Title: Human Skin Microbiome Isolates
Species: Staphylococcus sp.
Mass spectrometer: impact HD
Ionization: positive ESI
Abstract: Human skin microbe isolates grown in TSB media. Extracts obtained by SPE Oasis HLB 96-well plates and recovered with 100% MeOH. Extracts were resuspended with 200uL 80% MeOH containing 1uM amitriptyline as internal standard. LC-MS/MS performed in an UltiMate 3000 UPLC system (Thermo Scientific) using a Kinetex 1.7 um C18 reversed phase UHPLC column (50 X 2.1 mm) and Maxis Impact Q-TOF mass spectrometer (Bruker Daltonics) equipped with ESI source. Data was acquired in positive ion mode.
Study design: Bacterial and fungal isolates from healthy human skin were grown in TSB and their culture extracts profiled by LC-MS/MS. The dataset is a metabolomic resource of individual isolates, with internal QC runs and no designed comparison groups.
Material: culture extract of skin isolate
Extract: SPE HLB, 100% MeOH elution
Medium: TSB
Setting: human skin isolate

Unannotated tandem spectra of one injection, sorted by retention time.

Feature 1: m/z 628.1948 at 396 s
73.011=0.100, 167.033=0.106, 223.047=0.506, 224.049=0.137, 225.028=0.306, 266.988=0.102, 281.038=0.135, 284.997=0.462, 286.000=0.111, 286.992=0.089, 297.069=0.093, 299.051=0.482, 300.051=0.133, 341.007=0.064, 355.060=1.000, 356.061=0.397, 357.059=0.195, 359.019=0.282, 360.020=0.096, 371.091=0.181, 372.093=0.083, 429.087=0.093

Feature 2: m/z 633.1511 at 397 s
73.012=0.024, 167.033=0.026, 223.045=0.078, 224.051=0.020, 225.030=0.034, 226.022=0.029, 227.024=0.026, 266.984=0.034, 283.034=0.027, 284.998=0.053, 285.997=0.033, 286.993=0.047, 299.051=0.063, 301.051=0.049, 355.059=0.041, 356.060=0.053, 357.058=0.165, 358.061=0.022, 359.019=0.018, 361.018=0.033, 373.093=0.034, 633.149=1.000

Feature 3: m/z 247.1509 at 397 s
83.026=0.057, 98.029=0.039, 103.025=0.054, 107.032=0.139, 111.997=0.038, 120.053=0.131, 124.060=1.000, 125.061=0.125, 148.062=0.215, 153.040=0.045, 154.053=0.114, 165.090=0.102, 181.079=0.037, 189.091=0.031, 217.112=0.032

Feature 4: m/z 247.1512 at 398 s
83.026=0.032, 98.029=0.062, 107.030=0.075, 120.052=0.168, 124.059=1.000, 125.062=0.030, 148.062=0.178, 154.049=0.110, 165.090=0.082

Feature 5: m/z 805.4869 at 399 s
83.053=0.020, 123.089=0.016, 184.051=0.025, 226.213=0.015, 283.006=1.000, 284.009=0.120, 285.012=0.024, 401.202=0.021, 523.466=0.151, 524.474=0.086, 545.448=0.018, 625.514=0.015, 805.485=0.170

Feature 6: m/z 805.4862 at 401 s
148.962=0.014, 184.054=0.023, 264.998=0.019, 283.006=1.000, 284.008=0.070, 285.012=0.014, 523.471=0.138, 524.476=0.055, 525.473=0.016, 545.450=0.038, 563.260=0.030, 801.542=0.014, 805.485=0.159

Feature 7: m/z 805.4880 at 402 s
80.915=0.017, 184.053=0.016, 264.995=0.037, 283.007=1.000, 284.011=0.093, 285.010=0.037, 413.257=0.026, 523.471=0.176, 524.471=0.105, 525.476=0.019, 563.465=0.019, 805.485=0.153

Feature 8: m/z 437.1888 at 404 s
84.049=0.049, 183.132=0.100, 184.868=0.063, 211.124=0.056, 229.134=0.109, 326.195=0.059, 435.206=0.048, 437.188=1.000

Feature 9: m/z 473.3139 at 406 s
170.988=0.042, 197.056=0.035, 249.052=0.388, 250.060=0.095, 251.028=0.054, 305.119=0.560, 306.120=0.131, 307.098=0.076, 361.185=1.000, 362.190=0.249, 413.255=0.047, 417.249=0.131, 418.257=0.061, 470.314=0.038, 471.325=0.051, 473.307=0.072

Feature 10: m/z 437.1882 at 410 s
184.875=0.054, 229.139=0.057, 267.103=0.061, 435.217=0.092, 437.189=1.000

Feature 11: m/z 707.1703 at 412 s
109.069=0.021, 184.869=0.018, 194.984=0.167, 223.048=0.023, 224.051=0.031, 225.027=0.034, 226.026=0.018, 284.995=0.033, 286.004=0.027, 299.049=0.043, 299.247=0.018, 341.266=0.028, 355.059=0.074, 356.066=0.051, 357.057=0.108, 358.060=0.024, 359.024=0.036, 371.095=0.034, 509.455=0.032, 523.472=0.021, 704.450=0.032, 707.172=1.000

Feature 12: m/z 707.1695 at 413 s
73.012=0.021, 167.031=0.024, 194.982=0.125, 223.044=0.046, 224.045=0.038, 225.034=0.021, 284.996=0.030, 286.996=0.044, 299.052=0.054, 300.052=0.038, 301.048=0.041, 355.062=0.063, 356.063=0.056, 357.060=0.102, 358.058=0.035, 359.019=0.039, 360.021=0.045, 361.020=0.033, 373.088=0.027, 431.080=0.030, 509.454=0.021, 707.169=1.000

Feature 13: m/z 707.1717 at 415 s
73.013=0.018, 194.983=0.072, 223.048=0.059, 225.031=0.026, 281.039=0.017, 284.996=0.035, 286.996=0.029, 299.052=0.050, 300.053=0.039, 301.048=0.051, 343.008=0.019, 355.061=0.083, 356.064=0.062, 357.058=0.102, 358.055=0.020, 359.018=0.037, 360.016=0.040, 361.016=0.039, 372.095=0.018, 373.085=0.019, 431.081=0.023, 707.170=1.000

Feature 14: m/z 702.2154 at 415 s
149.021=0.111, 167.034=0.079, 194.983=0.478, 223.046=0.417, 225.026=0.219, 281.037=0.113, 284.998=0.326, 285.999=0.104, 297.068=0.081, 299.049=0.370, 300.050=0.105, 301.048=0.084, 341.008=0.089, 355.061=1.000, 356.061=0.337, 357.060=0.164, 359.020=0.372, 360.020=0.150, 361.019=0.093, 371.094=0.193, 429.083=0.158, 509.454=0.111

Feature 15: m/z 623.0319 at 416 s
125.964=0.041, 269.923=0.052, 287.935=0.042, 289.931=0.073, 290.914=0.041, 311.935=0.039, 331.944=0.127, 351.951=0.087, 353.947=0.052, 373.955=0.055, 393.963=0.242, 395.961=0.052, 413.970=0.167, 415.967=0.150, 455.982=0.216, 457.978=0.062, 475.989=0.228, 477.985=0.413, 540.004=1.000, 541.005=0.101, 558.015=0.365, 623.032=0.870

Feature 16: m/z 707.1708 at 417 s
194.984=0.122, 223.047=0.044, 224.047=0.019, 225.025=0.021, 227.024=0.019, 284.999=0.028, 285.996=0.023, 286.995=0.023, 299.049=0.073, 300.055=0.024, 301.048=0.032, 355.059=0.047, 356.063=0.051, 357.061=0.113, 358.059=0.022, 359.021=0.047, 360.020=0.047, 361.018=0.032, 430.079=0.023, 431.089=0.024, 704.465=0.022, 707.170=1.000

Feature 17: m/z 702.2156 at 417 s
167.033=0.104, 194.983=1.000, 223.047=0.306, 224.048=0.095, 225.024=0.176, 266.986=0.100, 281.039=0.108, 284.997=0.327, 299.050=0.412, 300.052=0.139, 301.046=0.080, 355.062=0.913, 356.061=0.358, 357.062=0.228, 359.020=0.350, 360.016=0.128, 361.014=0.083, 371.094=0.181, 373.085=0.119, 429.082=0.283, 430.085=0.107, 509.451=0.230

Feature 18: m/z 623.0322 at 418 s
125.965=0.051, 269.923=0.043, 289.932=0.076, 290.915=0.045, 331.943=0.128, 333.938=0.045, 351.952=0.101, 353.946=0.052, 373.956=0.049, 393.964=0.241, 395.961=0.050, 413.970=0.154, 415.967=0.163, 455.983=0.234, 457.980=0.064, 475.989=0.247, 477.986=0.422, 478.987=0.041, 540.004=1.000, 541.007=0.084, 558.015=0.328, 623.032=0.815

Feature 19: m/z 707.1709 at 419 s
109.073=0.083, 194.983=0.897, 195.987=0.078, 223.046=0.069, 299.243=0.054, 355.067=0.094, 357.056=0.129, 359.014=0.067, 379.328=0.049, 509.461=0.093, 510.459=0.192, 511.465=0.057, 703.452=0.047, 704.397=0.070, 704.454=0.069, 705.364=0.058, 705.456=0.071, 707.172=1.000

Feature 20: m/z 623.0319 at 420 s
269.924=0.046, 289.931=0.074, 290.915=0.046, 291.926=0.045, 329.948=0.048, 331.944=0.154, 333.938=0.047, 351.952=0.096, 353.946=0.059, 373.957=0.043, 393.964=0.267, 413.971=0.128, 415.967=0.175, 455.983=0.211, 457.979=0.068, 475.990=0.234, 477.985=0.395, 478.983=0.048, 540.004=1.000, 541.008=0.100, 558.015=0.324, 623.032=0.797

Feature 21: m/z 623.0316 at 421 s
269.923=0.049, 287.936=0.048, 289.931=0.075, 290.915=0.042, 311.936=0.041, 329.948=0.042, 331.943=0.138, 333.939=0.040, 351.951=0.104, 353.946=0.044, 393.964=0.263, 395.959=0.044, 413.971=0.160, 415.967=0.137, 455.983=0.224, 457.979=0.079, 475.989=0.265, 477.985=0.391, 540.004=1.000, 541.008=0.102, 558.014=0.317, 623.031=0.825

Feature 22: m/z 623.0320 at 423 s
125.964=0.053, 269.923=0.045, 287.935=0.043, 289.930=0.063, 290.916=0.049, 291.926=0.047, 331.944=0.137, 333.941=0.044, 351.952=0.093, 353.948=0.050, 373.956=0.051, 393.964=0.237, 413.971=0.159, 415.966=0.143, 455.982=0.218, 457.980=0.064, 475.991=0.227, 477.985=0.412, 540.004=1.000, 541.007=0.093, 558.015=0.329, 623.031=0.784

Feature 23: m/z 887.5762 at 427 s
299.241=0.010, 524.482=0.010, 645.346=0.083, 646.352=0.020, 725.443=0.016, 887.573=1.000

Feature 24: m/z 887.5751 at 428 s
190.883=0.008, 299.248=0.009, 524.486=0.008, 631.343=0.012, 645.350=0.058, 646.339=0.011, 725.443=0.009, 885.453=0.008, 887.575=1.000

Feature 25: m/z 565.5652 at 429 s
281.280=0.112, 282.267=1.000, 283.269=0.182, 284.277=0.047, 284.807=0.023, 299.291=0.205, 300.291=0.043, 309.314=0.148, 310.299=0.941, 311.303=0.229, 312.314=0.100, 327.327=0.177, 328.331=0.068

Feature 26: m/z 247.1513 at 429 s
65.998=0.019, 70.031=0.017, 83.026=0.049, 98.028=0.075, 103.023=0.017, 107.031=0.101, 120.053=0.091, 124.060=1.000, 125.065=0.052, 148.063=0.273, 154.050=0.052, 165.091=0.059, 189.096=0.026

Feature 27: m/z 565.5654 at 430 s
281.281=0.178, 282.230=0.024, 282.266=1.000, 283.269=0.190, 284.277=0.061, 299.295=0.156, 300.297=0.063, 309.314=0.140, 310.299=0.877, 311.302=0.245, 312.314=0.026, 327.326=0.095, 328.333=0.080, 563.380=0.042, 565.563=0.056

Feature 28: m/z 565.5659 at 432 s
281.282=0.092, 282.267=0.921, 283.269=0.203, 284.278=0.048, 299.294=0.150, 300.296=0.034, 309.315=0.162, 310.300=1.000, 311.304=0.208, 312.314=0.033, 327.327=0.181, 328.333=0.051, 477.203=0.016, 563.373=0.016, 565.562=0.068

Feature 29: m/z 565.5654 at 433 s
281.282=0.162, 282.266=0.962, 283.270=0.245, 284.280=0.052, 299.294=0.252, 300.295=0.052, 309.314=0.139, 310.300=1.000, 311.301=0.264, 312.311=0.024, 327.326=0.213, 328.332=0.061, 565.563=0.072

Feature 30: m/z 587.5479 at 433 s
80.913=0.012, 233.132=0.014, 437.194=0.016, 475.185=0.012, 558.016=0.042, 587.549=1.000
